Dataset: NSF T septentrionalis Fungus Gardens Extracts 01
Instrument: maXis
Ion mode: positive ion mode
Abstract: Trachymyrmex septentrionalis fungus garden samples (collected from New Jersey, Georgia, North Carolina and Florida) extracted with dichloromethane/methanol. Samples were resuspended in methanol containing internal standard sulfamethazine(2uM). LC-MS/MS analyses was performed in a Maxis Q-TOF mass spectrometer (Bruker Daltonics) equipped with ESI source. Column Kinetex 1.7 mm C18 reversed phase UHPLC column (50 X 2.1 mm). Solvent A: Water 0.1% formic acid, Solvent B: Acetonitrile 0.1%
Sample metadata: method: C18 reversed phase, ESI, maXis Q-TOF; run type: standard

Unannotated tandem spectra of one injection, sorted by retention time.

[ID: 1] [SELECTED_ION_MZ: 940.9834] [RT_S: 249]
# Ion m/z | INTENSITY
586.859 | 100
919.614 | 98
895.138 | 97
404.493 | 96
616.804 | 96
272.107 | 95
413.267 | 91
424.463 | 89
503.017 | 89
507.486 | 89
269.044 | 83
365.207 | 83
429.007 | 78
749.713 | 78

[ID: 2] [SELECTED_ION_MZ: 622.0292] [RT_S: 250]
# Ion m/z | INTENSITY
622.026 | 100
540.008 | 26
558.010 | 21
337.203 | 20
331.955 | 19
477.994 | 18
458.886 | 14
441.039 | 13
411.826 | 13
541.006 | 13
415.975 | 13
256.086 | 12
413.268 | 12
549.511 | 12

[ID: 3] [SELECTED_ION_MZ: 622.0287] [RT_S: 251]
# Ion m/z | INTENSITY
622.024 | 100
558.017 | 13
540.016 | 13
329.188 | 8
319.176 | 8
353.951 | 8
488.151 | 8
321.056 | 7
427.079 | 7
365.969 | 6
387.206 | 6
559.140 | 6
461.764 | 6
529.077 | 6

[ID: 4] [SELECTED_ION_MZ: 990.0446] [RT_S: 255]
# Ion m/z | INTENSITY
922.013 | 100
448.054 | 16
757.344 | 15
753.929 | 13
922.128 | 12
700.670 | 12
570.874 | 12
455.056 | 11
854.988 | 11
704.017 | 11
742.917 | 11
787.908 | 11
468.899 | 10
805.800 | 10

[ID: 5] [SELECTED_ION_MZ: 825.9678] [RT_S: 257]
# Ion m/z | INTENSITY
825.966 | 100
399.176 | 28
416.146 | 17
685.582 | 16
418.776 | 16
602.823 | 15
513.743 | 14
558.125 | 13
561.990 | 13
612.935 | 13
415.134 | 12
559.885 | 12
567.284 | 12
522.975 | 11

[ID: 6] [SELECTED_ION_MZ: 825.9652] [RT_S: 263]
# Ion m/z | INTENSITY
825.966 | 100
266.990 | 15
191.949 | 13
325.152 | 12
362.983 | 12
416.996 | 11
382.869 | 11
492.066 | 10
624.530 | 10
647.299 | 10
706.964 | 9
711.990 | 9
381.891 | 9
592.008 | 9

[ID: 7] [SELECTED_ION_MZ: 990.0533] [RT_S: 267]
# Ion m/z | INTENSITY
922.012 | 100
263.960 | 17
923.026 | 16
601.844 | 15
452.429 | 15
716.648 | 13
207.069 | 13
761.627 | 13
520.851 | 12
757.257 | 12
821.781 | 11
603.861 | 11
728.932 | 11
744.192 | 11

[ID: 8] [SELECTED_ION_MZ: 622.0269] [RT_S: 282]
# Ion m/z | INTENSITY
622.027 | 100
540.012 | 23
558.009 | 13
264.884 | 10
397.268 | 9
410.941 | 8
485.723 | 8
292.961 | 8
566.005 | 8
580.967 | 8
267.943 | 7
483.408 | 7
188.917 | 7
486.802 | 7

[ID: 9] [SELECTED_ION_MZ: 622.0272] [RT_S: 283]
# Ion m/z | INTENSITY
622.032 | 100
540.004 | 36
305.973 | 22
476.992 | 19
413.963 | 15
455.996 | 15
205.048 | 15
305.015 | 15
356.960 | 15
399.026 | 14
416.965 | 13
377.875 | 13
516.964 | 12
354.839 | 11

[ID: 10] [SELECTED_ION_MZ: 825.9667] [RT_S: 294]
# Ion m/z | INTENSITY
825.967 | 100
597.744 | 17
519.850 | 17
598.774 | 16
667.227 | 16
693.026 | 16
633.857 | 15
517.234 | 14
705.237 | 14
706.765 | 14
299.010 | 13
679.030 | 13
477.065 | 13
513.999 | 13

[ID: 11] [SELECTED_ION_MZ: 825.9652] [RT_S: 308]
# Ion m/z | INTENSITY
825.966 | 100
822.013 | 21
590.240 | 17
544.751 | 15
516.826 | 14
378.005 | 13
486.895 | 11
439.901 | 11
618.965 | 11
529.072 | 11
585.880 | 10
759.009 | 10
548.869 | 9
620.933 | 9

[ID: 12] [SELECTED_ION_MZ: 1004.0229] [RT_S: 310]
# Ion m/z | INTENSITY
943.998 | 100
784.543 | 17
944.986 | 16
361.086 | 15
470.945 | 15
271.130 | 14
728.990 | 14
358.234 | 13
570.787 | 13
801.069 | 12
946.034 | 12
467.193 | 11
743.775 | 11
858.002 | 10

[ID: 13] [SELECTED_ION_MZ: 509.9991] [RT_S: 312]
# Ion m/z | INTENSITY
442.481 | 100
433.480 | 99
330.979 | 72
400.038 | 64
346.916 | 60
397.025 | 57
302.013 | 52
294.792 | 50
370.832 | 48
398.992 | 47
271.121 | 47
377.977 | 47
424.481 | 47
437.133 | 45

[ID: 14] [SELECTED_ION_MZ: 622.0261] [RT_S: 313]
# Ion m/z | INTENSITY
622.033 | 100
540.004 | 32
489.004 | 13
389.998 | 12
558.016 | 10
534.996 | 10
435.065 | 9
437.029 | 9
432.103 | 9
427.097 | 8
590.334 | 8
365.000 | 8
386.138 | 8
411.964 | 7

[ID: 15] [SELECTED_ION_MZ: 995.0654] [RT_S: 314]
# Ion m/z | INTENSITY
922.009 | 100
923.012 | 33
923.081 | 12
655.960 | 10
924.040 | 9
612.789 | 9
544.857 | 8
770.911 | 8
649.753 | 8
743.065 | 8
837.965 | 8
926.856 | 8
526.674 | 8
343.932 | 8

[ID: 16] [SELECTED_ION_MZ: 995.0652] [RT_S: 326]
# Ion m/z | INTENSITY
922.016 | 100
923.020 | 45
921.859 | 11
618.493 | 11
616.066 | 11
471.839 | 10
551.173 | 10
862.867 | 9
380.388 | 9
684.049 | 8
881.445 | 8
837.095 | 8
217.117 | 8
519.097 | 8

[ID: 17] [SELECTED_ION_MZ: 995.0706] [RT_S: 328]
# Ion m/z | INTENSITY
922.011 | 100
923.008 | 25
465.052 | 12
221.118 | 9
845.908 | 8
416.249 | 7
730.801 | 6
437.186 | 6
924.026 | 6
185.044 | 6
835.994 | 6
747.911 | 6
725.357 | 6
680.828 | 5

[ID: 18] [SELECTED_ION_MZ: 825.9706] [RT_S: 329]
# Ion m/z | INTENSITY
825.968 | 100
202.114 | 19
483.511 | 18
598.876 | 16
290.989 | 15
375.891 | 14
734.161 | 14
666.880 | 13
491.020 | 13
601.928 | 13
824.036 | 12
547.076 | 12
243.158 | 12
747.456 | 11

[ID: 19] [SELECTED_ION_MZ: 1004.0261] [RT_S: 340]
# Ion m/z | INTENSITY
944.003 | 100
944.995 | 22
380.960 | 17
442.296 | 16
814.374 | 16
662.837 | 16
406.841 | 15
209.069 | 14
778.924 | 13
429.891 | 13
250.213 | 11
713.259 | 11
923.018 | 11
1000.972 | 10

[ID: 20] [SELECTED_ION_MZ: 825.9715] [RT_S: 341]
# Ion m/z | INTENSITY
825.977 | 100
449.923 | 23
590.893 | 22
615.009 | 21
558.185 | 20
491.113 | 19
685.854 | 18
821.993 | 17
814.644 | 17
497.915 | 16
654.098 | 15
824.029 | 15
414.842 | 15
404.079 | 14

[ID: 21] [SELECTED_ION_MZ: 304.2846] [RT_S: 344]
# Ion m/z | INTENSITY
256.262 | 100
257.267 | 48
304.287 | 27
229.098 | 15
286.275 | 14
243.101 | 9
287.009 | 9
256.309 | 8
266.957 | 7

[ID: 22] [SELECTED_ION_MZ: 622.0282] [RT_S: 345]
# Ion m/z | INTENSITY
622.026 | 100
502.958 | 13
298.869 | 11
324.022 | 10
459.812 | 9
298.987 | 8
512.886 | 8
563.269 | 8
423.011 | 7
483.048 | 7
539.981 | 7
542.953 | 7
508.186 | 7
514.979 | 6

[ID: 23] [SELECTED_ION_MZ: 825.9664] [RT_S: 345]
# Ion m/z | INTENSITY
825.962 | 100
375.952 | 27
312.988 | 19
613.700 | 18
822.009 | 17
448.661 | 16
685.010 | 16
581.926 | 15
205.014 | 14
554.927 | 14
781.046 | 14
624.990 | 13
693.706 | 13
470.902 | 13

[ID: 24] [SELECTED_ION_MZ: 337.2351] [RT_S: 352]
# Ion m/z | INTENSITY
337.234 | 100
244.900 | 15
203.034 | 11
190.849 | 11
321.211 | 10
308.104 | 9
210.958 | 8
321.030 | 7
249.110 | 4

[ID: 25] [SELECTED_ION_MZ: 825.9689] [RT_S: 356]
# Ion m/z | INTENSITY
825.958 | 100
223.058 | 22
822.059 | 19
301.998 | 19
408.205 | 19
743.036 | 18
590.933 | 18
441.179 | 17
634.987 | 17
770.991 | 17
574.178 | 17
446.949 | 16
563.214 | 15
558.760 | 14

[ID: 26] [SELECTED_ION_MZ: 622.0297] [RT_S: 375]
# Ion m/z | INTENSITY
622.028 | 100
308.947 | 18
408.031 | 18
478.003 | 17
541.029 | 17
375.021 | 14
583.256 | 14
462.935 | 14
242.034 | 14
325.129 | 13
173.042 | 13
360.973 | 13
298.838 | 11
501.184 | 11

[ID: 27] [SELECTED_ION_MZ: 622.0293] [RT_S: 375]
# Ion m/z | INTENSITY
622.030 | 100
540.015 | 16
455.983 | 12
294.007 | 12
558.013 | 11
438.255 | 10
484.939 | 10
535.141 | 10
550.656 | 9
241.083 | 7
391.977 | 6
312.926 | 5
420.009 | 5
477.981 | 5

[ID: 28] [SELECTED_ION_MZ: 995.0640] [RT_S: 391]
# Ion m/z | INTENSITY
922.005 | 100
212.102 | 18
231.064 | 18
923.022 | 17
472.512 | 14
757.005 | 14
608.071 | 13
438.292 | 12
733.916 | 12
327.163 | 12
746.324 | 11
688.255 | 11
395.023 | 11
736.945 | 10

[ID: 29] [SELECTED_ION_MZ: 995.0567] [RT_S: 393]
# Ion m/z | INTENSITY
922.012 | 100
653.279 | 13
481.989 | 11
773.267 | 11
869.070 | 9
401.857 | 9
380.186 | 9
849.530 | 9
957.424 | 9
923.062 | 8
915.501 | 8
509.375 | 7
432.915 | 7
549.489 | 7

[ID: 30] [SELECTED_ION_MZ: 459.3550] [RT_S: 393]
# Ion m/z | INTENSITY
459.353 | 100
343.990 | 16
294.901 | 13
348.067 | 12
201.040 | 11
340.175 | 11
258.960 | 10
294.958 | 8
356.898 | 8
260.997 | 7
210.180 | 7
426.410 | 7
209.047 | 5

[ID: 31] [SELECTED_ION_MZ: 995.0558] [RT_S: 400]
# Ion m/z | INTENSITY
922.014 | 100
802.952 | 24
652.696 | 17
579.170 | 16
692.096 | 15
820.094 | 14
773.523 | 14
495.474 | 14
831.526 | 14
901.744 | 13
293.211 | 13
854.557 | 13
923.001 | 13
860.075 | 13

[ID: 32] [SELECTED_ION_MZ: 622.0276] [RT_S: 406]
# Ion m/z | INTENSITY
622.025 | 100
619.368 | 23
540.008 | 22
481.322 | 18
393.307 | 14
271.141 | 12
533.021 | 12
221.937 | 12
246.912 | 11
298.106 | 11
584.395 | 11
371.160 | 11
196.861 | 11
294.926 | 11

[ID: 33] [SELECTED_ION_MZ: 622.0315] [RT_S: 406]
# Ion m/z | INTENSITY
622.028 | 100
539.997 | 24
414.006 | 12
276.039 | 11
455.988 | 10
382.188 | 9
229.954 | 9
240.859 | 9
216.013 | 9
483.154 | 9
460.016 | 9
583.049 | 8
482.845 | 8
413.266 | 8

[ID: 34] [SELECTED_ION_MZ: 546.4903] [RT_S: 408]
# Ion m/z | INTENSITY
546.489 | 100
528.472 | 24
422.925 | 23
372.993 | 23
498.747 | 23
295.861 | 20
277.875 | 19
348.294 | 19
384.160 | 18
204.950 | 17
291.053 | 16
334.924 | 16
517.004 | 15
529.196 | 14

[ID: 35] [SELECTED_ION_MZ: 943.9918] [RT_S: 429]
# Ion m/z | INTENSITY
943.989 | 100
675.872 | 14
712.426 | 14
489.176 | 11
905.163 | 11
607.022 | 11
544.592 | 10
396.955 | 9
579.025 | 9
368.220 | 9
575.500 | 9
275.242 | 9
461.010 | 9
564.271 | 8

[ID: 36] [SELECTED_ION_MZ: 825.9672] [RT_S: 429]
# Ion m/z | INTENSITY
825.961 | 100
461.973 | 16
275.123 | 15
655.159 | 14
516.278 | 14
386.226 | 13
362.335 | 13
823.022 | 12
271.061 | 12
601.248 | 12
565.168 | 12
566.189 | 12
643.851 | 12
696.654 | 12

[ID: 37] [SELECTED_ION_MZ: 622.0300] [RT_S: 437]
# Ion m/z | INTENSITY
622.024 | 100
475.989 | 11
415.971 | 10
539.997 | 9
299.127 | 9
477.981 | 9
209.166 | 8
309.193 | 7
558.012 | 7
523.460 | 7
338.972 | 7
540.054 | 6
469.158 | 6
405.351 | 6

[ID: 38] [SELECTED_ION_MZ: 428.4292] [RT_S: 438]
# Ion m/z | INTENSITY
312.945 | 100
295.166 | 96
347.921 | 93
262.127 | 87
426.364 | 83
424.791 | 64
233.071 | 63
423.178 | 59
285.973 | 54
335.179 | 49

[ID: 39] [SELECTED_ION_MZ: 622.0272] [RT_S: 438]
# Ion m/z | INTENSITY
622.029 | 100
413.983 | 18
265.162 | 14
520.212 | 12
540.009 | 11
288.993 | 11
488.914 | 10
285.148 | 9
558.006 | 9
274.934 | 8
432.210 | 8
313.199 | 8
323.252 | 8
359.928 | 8

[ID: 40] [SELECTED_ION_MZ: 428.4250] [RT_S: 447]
# Ion m/z | INTENSITY
428.426 | 100
389.165 | 10
308.194 | 7
407.771 | 7
375.022 | 6
247.154 | 6
355.133 | 6
325.329 | 5
408.345 | 4
255.165 | 4
411.264 | 4

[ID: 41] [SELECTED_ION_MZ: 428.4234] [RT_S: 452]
# Ion m/z | INTENSITY
428.425 | 100
196.884 | 14
426.374 | 11
291.005 | 11
355.842 | 10
314.073 | 10
328.203 | 9
289.040 | 8
324.309 | 8
328.301 | 8
189.126 | 7
317.179 | 7
337.075 | 7
183.034 | 5

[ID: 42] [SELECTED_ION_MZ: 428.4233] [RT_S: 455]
# Ion m/z | INTENSITY
428.427 | 100
210.181 | 11
426.350 | 10
337.210 | 9
306.760 | 8
328.303 | 8
269.129 | 8
201.128 | 7
274.948 | 7
409.323 | 7
315.001 | 6
213.006 | 6
305.080 | 5
367.320 | 5

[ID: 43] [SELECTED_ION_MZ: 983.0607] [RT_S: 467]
# Ion m/z | INTENSITY
922.006 | 100
923.000 | 40
563.496 | 17
721.397 | 16
348.116 | 16
923.069 | 16
621.908 | 15
419.987 | 15
937.979 | 15
515.049 | 14
385.320 | 14
906.282 | 14
699.387 | 13
227.135 | 13

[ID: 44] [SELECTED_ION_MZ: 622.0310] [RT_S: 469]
# Ion m/z | INTENSITY
622.024 | 100
467.005 | 14
528.357 | 12
540.026 | 12
293.118 | 11
465.090 | 11
309.134 | 10
271.062 | 10
297.184 | 10
478.007 | 8
356.990 | 8
275.111 | 8
561.153 | 8
583.912 | 7

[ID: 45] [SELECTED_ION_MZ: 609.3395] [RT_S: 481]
# Ion m/z | INTENSITY
609.341 | 100
312.887 | 12
607.327 | 12
295.213 | 12
481.137 | 10
207.098 | 9
337.098 | 9
341.269 | 9
409.174 | 8
435.273 | 8
516.105 | 8
473.193 | 8
413.093 | 7
322.130 | 6

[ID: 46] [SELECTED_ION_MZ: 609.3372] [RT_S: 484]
# Ion m/z | INTENSITY
609.341 | 100
328.282 | 19
607.341 | 14
267.024 | 14
492.222 | 13
192.079 | 12
415.018 | 12
429.122 | 12
392.123 | 10
383.095 | 10
483.956 | 10
413.818 | 9
414.903 | 9
257.009 | 8

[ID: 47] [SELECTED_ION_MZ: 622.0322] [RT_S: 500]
# Ion m/z | INTENSITY
622.027 | 100
560.031 | 18
540.002 | 16
425.199 | 13
496.076 | 13
182.044 | 12
237.189 | 12
212.104 | 12
363.029 | 11
518.943 | 11
541.013 | 11
558.016 | 10
475.986 | 8
469.147 | 8

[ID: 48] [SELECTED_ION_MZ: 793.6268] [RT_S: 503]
# Ion m/z | INTENSITY
250.178 | 100
236.163 | 35
266.173 | 31
362.301 | 12
221.176 | 11
267.180 | 9
406.292 | 7
206.151 | 7
251.181 | 7
408.305 | 6
192.137 | 5
248.163 | 4
237.163 | 4
220.169 | 4

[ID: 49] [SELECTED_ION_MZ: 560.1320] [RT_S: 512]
# Ion m/z | INTENSITY
560.131 | 100
227.037 | 26
301.060 | 24
226.043 | 21
208.036 | 15
305.016 | 14
287.017 | 14
357.070 | 12
302.069 | 12
356.072 | 11
352.289 | 10
526.463 | 10
435.269 | 9
270.002 | 8

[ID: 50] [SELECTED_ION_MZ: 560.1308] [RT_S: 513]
# Ion m/z | INTENSITY
560.135 | 100
287.013 | 17
544.471 | 17
357.065 | 15
359.069 | 13
289.000 | 13
225.043 | 12
223.078 | 12
545.467 | 11
361.027 | 11
226.047 | 10
301.064 | 9
283.040 | 9
276.047 | 9

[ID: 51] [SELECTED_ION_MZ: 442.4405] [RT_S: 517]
# Ion m/z | INTENSITY
442.439 | 100
440.317 | 10
407.058 | 9
269.963 | 9
325.285 | 8
370.281 | 7
346.877 | 6
338.344 | 3

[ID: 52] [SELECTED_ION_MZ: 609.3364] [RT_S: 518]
# Ion m/z | INTENSITY
609.335 | 100
607.323 | 18
421.238 | 10
215.002 | 8
311.988 | 8
433.226 | 7
210.901 | 7
283.150 | 7
495.391 | 7
515.365 | 5
607.418 | 4
338.720 | 4
279.150 | 3

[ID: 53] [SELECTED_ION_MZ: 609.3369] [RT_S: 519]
# Ion m/z | INTENSITY
609.335 | 100
607.329 | 28
172.994 | 14
321.128 | 14
368.147 | 13
500.255 | 11
548.237 | 9
407.311 | 9
292.018 | 9
334.971 | 7
325.262 | 7
590.499 | 7
511.273 | 6
551.520 | 6

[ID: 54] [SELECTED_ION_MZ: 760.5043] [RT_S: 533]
# Ion m/z | INTENSITY
184.072 | 100
576.514 | 36
575.507 | 25
619.526 | 21
393.254 | 21
577.509 | 19
341.307 | 18
452.174 | 18
662.895 | 18
339.280 | 17
430.117 | 17
603.499 | 17
760.494 | 17
595.155 | 15

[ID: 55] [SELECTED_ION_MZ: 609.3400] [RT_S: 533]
# Ion m/z | INTENSITY
609.340 | 100
607.323 | 13
344.221 | 8
426.337 | 8
179.104 | 8
311.258 | 8
483.143 | 8
471.001 | 7
543.235 | 7
239.233 | 7
607.142 | 7
566.121 | 6
257.104 | 6
590.521 | 6

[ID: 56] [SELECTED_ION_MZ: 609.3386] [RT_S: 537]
# Ion m/z | INTENSITY
609.336 | 100
367.064 | 19
531.211 | 17
218.193 | 16
339.280 | 16
319.325 | 14
297.952 | 13
453.747 | 12
356.156 | 12
335.176 | 11
375.984 | 11
580.293 | 11
286.986 | 10
397.191 | 8

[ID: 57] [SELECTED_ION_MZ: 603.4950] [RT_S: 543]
# Ion m/z | INTENSITY
603.490 | 100
263.172 | 28
255.100 | 19
219.138 | 19
228.996 | 18
408.965 | 18
207.127 | 16
601.493 | 16
232.992 | 16
328.255 | 15
417.253 | 15
313.274 | 15
323.283 | 14
351.187 | 14

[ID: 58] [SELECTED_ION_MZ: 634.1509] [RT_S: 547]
# Ion m/z | INTENSITY
634.152 | 100
357.069 | 28
359.060 | 25
225.041 | 19
356.073 | 18
358.072 | 18
226.042 | 16
286.007 | 15
285.011 | 13
361.024 | 13
287.008 | 11
362.018 | 11
267.000 | 10
302.055 | 10

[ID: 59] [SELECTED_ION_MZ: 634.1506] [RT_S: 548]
# Ion m/z | INTENSITY
634.149 | 100
357.068 | 21
356.070 | 16
358.071 | 15
287.007 | 9
227.041 | 9
223.065 | 8
359.061 | 7
288.005 | 7
285.013 | 7
224.061 | 7
301.062 | 7
362.031 | 6
302.057 | 6

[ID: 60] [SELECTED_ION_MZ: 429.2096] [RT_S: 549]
# Ion m/z | INTENSITY
317.087 | 100
429.213 | 23
204.957 | 20
251.052 | 13
288.273 | 12
427.322 | 11
343.150 | 11
216.991 | 10
319.078 | 10
234.227 | 10
409.340 | 9
427.367 | 9
318.098 | 9
238.973 | 8

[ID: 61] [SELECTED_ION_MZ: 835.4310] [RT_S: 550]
# Ion m/z | INTENSITY
429.206 | 100
431.199 | 20
791.364 | 14
675.974 | 9
256.812 | 7
333.285 | 7
330.001 | 7
476.161 | 7
745.390 | 7
767.493 | 7
349.183 | 7
582.161 | 7
311.157 | 7
430.228 | 7

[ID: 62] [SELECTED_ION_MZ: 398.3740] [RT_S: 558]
# Ion m/z | INTENSITY
303.304 | 100
338.340 | 84
226.216 | 34
339.344 | 32
379.313 | 25
247.242 | 24
321.312 | 21
219.219 | 20
248.276 | 19
191.187 | 18
265.251 | 17
262.248 | 17
209.193 | 15
198.181 | 15

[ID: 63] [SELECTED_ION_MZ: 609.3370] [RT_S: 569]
# Ion m/z | INTENSITY
609.341 | 100
607.315 | 20
220.137 | 12
431.180 | 12
606.597 | 12
356.077 | 12
309.329 | 11
277.027 | 10
348.211 | 10
375.018 | 9
225.045 | 9
355.068 | 9
283.109 | 9
467.346 | 9

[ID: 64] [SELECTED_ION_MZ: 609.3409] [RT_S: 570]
# Ion m/z | INTENSITY
609.337 | 100
607.312 | 29
325.272 | 20
519.386 | 12
217.084 | 12
360.124 | 11
470.954 | 10
375.324 | 10
247.170 | 10
327.334 | 8
453.315 | 8
295.953 | 8
341.016 | 7
442.999 | 7

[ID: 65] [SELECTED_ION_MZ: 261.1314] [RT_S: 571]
# Ion m/z | INTENSITY
261.133 | 100
186.126 | 19
249.120 | 16
178.162 | 14
207.127 | 14
185.030 | 13
241.104 | 11
201.138 | 10
175.083 | 9
204.865 | 7

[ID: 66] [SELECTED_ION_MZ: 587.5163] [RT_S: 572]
# Ion m/z | INTENSITY
250.178 | 100
177.089 | 12
422.862 | 11
279.245 | 11
263.129 | 10
469.304 | 9
585.504 | 9
252.181 | 9
299.253 | 9
517.467 | 9
437.223 | 8
565.946 | 8
470.371 | 8
473.292 | 7

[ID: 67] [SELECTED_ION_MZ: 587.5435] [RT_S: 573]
# Ion m/z | INTENSITY
587.547 | 100
250.173 | 58
358.296 | 14
260.944 | 13
186.143 | 11
252.185 | 11
201.104 | 10
501.973 | 9
416.966 | 9
251.180 | 8
331.180 | 8
585.438 | 8
263.091 | 8
241.168 | 7

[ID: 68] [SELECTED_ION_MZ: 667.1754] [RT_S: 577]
# Ion m/z | INTENSITY
359.026 | 100
225.044 | 33
341.015 | 32
239.095 | 30
360.027 | 28
342.015 | 25
227.026 | 21
549.488 | 18
299.059 | 14
342.994 | 14
355.072 | 13
281.054 | 12
266.996 | 11
429.083 | 11

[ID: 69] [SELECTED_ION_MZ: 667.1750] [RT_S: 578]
# Ion m/z | INTENSITY
359.027 | 100
360.031 | 48
549.490 | 35
341.017 | 34
239.091 | 29
286.017 | 28
285.015 | 26
281.050 | 23
226.047 | 22
342.017 | 22
551.495 | 20
301.063 | 19
343.004 | 19
361.027 | 17

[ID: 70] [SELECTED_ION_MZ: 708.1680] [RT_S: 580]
# Ion m/z | INTENSITY
708.166 | 100
356.069 | 29
224.063 | 29
299.067 | 29
357.064 | 27
361.021 | 26
225.056 | 22
360.025 | 21
563.505 | 20
301.061 | 19
705.437 | 18
355.067 | 17
589.516 | 17
433.087 | 16

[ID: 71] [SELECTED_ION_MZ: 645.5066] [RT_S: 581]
# Ion m/z | INTENSITY
587.549 | 100
588.547 | 32
643.538 | 12
230.039 | 11
589.557 | 11
215.169 | 9
337.122 | 8
545.464 | 8
230.092 | 8
642.434 | 8
550.547 | 8
261.156 | 7
547.513 | 7
584.672 | 7

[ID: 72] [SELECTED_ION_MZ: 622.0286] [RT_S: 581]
# Ion m/z | INTENSITY
622.032 | 100
339.301 | 17
246.168 | 14
229.000 | 13
210.993 | 12
351.955 | 12
325.276 | 11
573.374 | 11
619.628 | 10
245.931 | 9
602.482 | 9
619.294 | 9
215.004 | 9
523.463 | 8

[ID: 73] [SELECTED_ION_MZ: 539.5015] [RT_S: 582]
# Ion m/z | INTENSITY
282.281 | 100
536.574 | 25
299.302 | 16
254.240 | 14
283.277 | 14
386.683 | 13
523.958 | 13
371.207 | 12
266.109 | 11
478.499 | 10
520.508 | 10
537.457 | 9
536.406 | 9
537.348 | 9

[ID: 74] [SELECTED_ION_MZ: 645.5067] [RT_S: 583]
# Ion m/z | INTENSITY
587.545 | 100
588.549 | 77
523.468 | 30
589.559 | 21
339.225 | 17
643.534 | 17
282.277 | 15
257.237 | 14
321.149 | 14
568.365 | 13
309.239 | 13
597.283 | 12
545.454 | 12
355.205 | 11

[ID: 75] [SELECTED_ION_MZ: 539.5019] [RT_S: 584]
# Ion m/z | INTENSITY
282.278 | 100
536.575 | 41
299.311 | 24
537.372 | 19
281.287 | 18
523.452 | 16
539.505 | 15
281.700 | 14
223.171 | 13
341.183 | 13
537.582 | 12
483.185 | 11
537.552 | 11
398.378 | 10

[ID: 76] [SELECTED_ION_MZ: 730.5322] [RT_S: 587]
# Ion m/z | INTENSITY
589.524 | 100
587.551 | 31
586.485 | 22
340.289 | 21
585.496 | 20
300.309 | 18
590.527 | 18
294.322 | 14
341.303 | 14
712.480 | 13
684.520 | 13
253.266 | 12
548.567 | 12
453.021 | 11

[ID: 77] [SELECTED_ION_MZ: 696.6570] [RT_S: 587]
# Ion m/z | INTENSITY
310.310 | 100
282.278 | 53
327.332 | 44
577.513 | 40
598.489 | 35
575.500 | 31
597.485 | 29
565.568 | 27
576.508 | 25
309.328 | 23
693.620 | 22
263.236 | 18
281.294 | 18
340.270 | 18

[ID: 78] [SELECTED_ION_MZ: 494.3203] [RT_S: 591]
# Ion m/z | INTENSITY
309.106 | 100
310.106 | 55
365.163 | 53
253.038 | 37
254.046 | 27
383.188 | 21
366.166 | 21
327.114 | 17
290.026 | 13
443.799 | 13
176.153 | 11
372.835 | 10
421.232 | 10
216.072 | 10

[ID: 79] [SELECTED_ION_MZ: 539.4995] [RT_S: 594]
# Ion m/z | INTENSITY
282.278 | 100
536.568 | 19
309.109 | 12
286.013 | 9
325.149 | 9
283.294 | 9
299.308 | 9
275.153 | 8
537.564 | 7
310.116 | 7
537.598 | 6
219.207 | 6
281.299 | 5
413.362 | 4

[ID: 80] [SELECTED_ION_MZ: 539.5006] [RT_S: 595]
# Ion m/z | INTENSITY
282.280 | 100
299.304 | 33
283.280 | 27
281.292 | 19
536.579 | 16
309.110 | 15
366.180 | 14
537.497 | 11
281.179 | 10
272.280 | 9
311.326 | 9
300.311 | 8
223.062 | 8
356.137 | 8

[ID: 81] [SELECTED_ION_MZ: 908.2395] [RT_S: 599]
# Ion m/z | INTENSITY
355.068 | 100
299.061 | 43
371.098 | 42
356.072 | 38
359.029 | 35
430.091 | 19
373.079 | 18
357.071 | 17
429.091 | 17
360.032 | 16
285.010 | 16
415.031 | 16
372.102 | 16
223.063 | 15

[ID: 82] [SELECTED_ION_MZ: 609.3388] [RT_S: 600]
# Ion m/z | INTENSITY
609.337 | 100
607.322 | 22
225.056 | 15
607.394 | 12
254.958 | 12
326.306 | 10
607.357 | 10
272.978 | 9
330.149 | 9
546.981 | 8
275.055 | 8
324.299 | 8
355.074 | 7
607.528 | 7

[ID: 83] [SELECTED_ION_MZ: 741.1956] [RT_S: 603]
# Ion m/z | INTENSITY
299.062 | 100
359.027 | 58
300.064 | 35
355.070 | 35
415.038 | 30
281.050 | 26
225.043 | 24
344.980 | 20
360.029 | 20
239.097 | 17
301.059 | 17
342.019 | 16
429.088 | 16
285.012 | 15

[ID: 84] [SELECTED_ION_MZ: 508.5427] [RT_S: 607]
# Ion m/z | INTENSITY
508.545 | 100
408.781 | 14
426.802 | 12
319.795 | 12
229.851 | 12
232.992 | 12
365.794 | 11
457.975 | 10
361.810 | 10
283.256 | 10
475.160 | 9
290.800 | 8
505.303 | 8
187.027 | 8

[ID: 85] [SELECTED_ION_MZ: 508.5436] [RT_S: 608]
# Ion m/z | INTENSITY
508.536 | 100
363.788 | 19
284.293 | 16
410.804 | 15
378.791 | 13
271.274 | 12
435.333 | 12
231.811 | 11
382.790 | 10
381.335 | 10
254.246 | 9
357.913 | 6
282.278 | 6
492.298 | 5

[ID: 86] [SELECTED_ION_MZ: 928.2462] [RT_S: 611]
# Ion m/z | INTENSITY
355.071 | 100
356.070 | 48
924.027 | 46
299.061 | 40
357.064 | 32
359.026 | 28
371.108 | 28
431.089 | 27
373.088 | 24
432.086 | 21
429.089 | 21
341.013 | 21
281.048 | 17
372.099 | 16

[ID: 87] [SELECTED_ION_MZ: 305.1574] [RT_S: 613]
# Ion m/z | INTENSITY
305.157 | 100
189.095 | 17
212.234 | 17
213.163 | 15
198.122 | 13
303.144 | 13
233.909 | 13
230.866 | 11
256.884 | 11
235.888 | 5

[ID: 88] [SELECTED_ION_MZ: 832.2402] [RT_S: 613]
# Ion m/z | INTENSITY
355.068 | 100
239.096 | 95
299.058 | 84
415.034 | 80
359.029 | 68
807.991 | 45
225.039 | 29
281.051 | 27
356.065 | 25
357.065 | 25
343.013 | 24
481.407 | 24
429.086 | 23
475.006 | 22

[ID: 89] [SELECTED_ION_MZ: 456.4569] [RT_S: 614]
# Ion m/z | INTENSITY
456.457 | 100
222.116 | 7
290.813 | 6
360.277 | 6
289.169 | 5
268.144 | 4

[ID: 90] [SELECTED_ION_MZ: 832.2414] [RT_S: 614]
# Ion m/z | INTENSITY
299.060 | 100
355.069 | 90
356.070 | 63
359.026 | 48
281.053 | 46
415.035 | 30
416.041 | 20
503.105 | 19
808.006 | 18
240.095 | 18
221.081 | 17
341.020 | 17
225.039 | 17
429.093 | 16

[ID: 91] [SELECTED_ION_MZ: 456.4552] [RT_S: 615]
# Ion m/z | INTENSITY
456.457 | 100
273.181 | 25
342.208 | 16
319.048 | 15
293.138 | 12
453.471 | 10
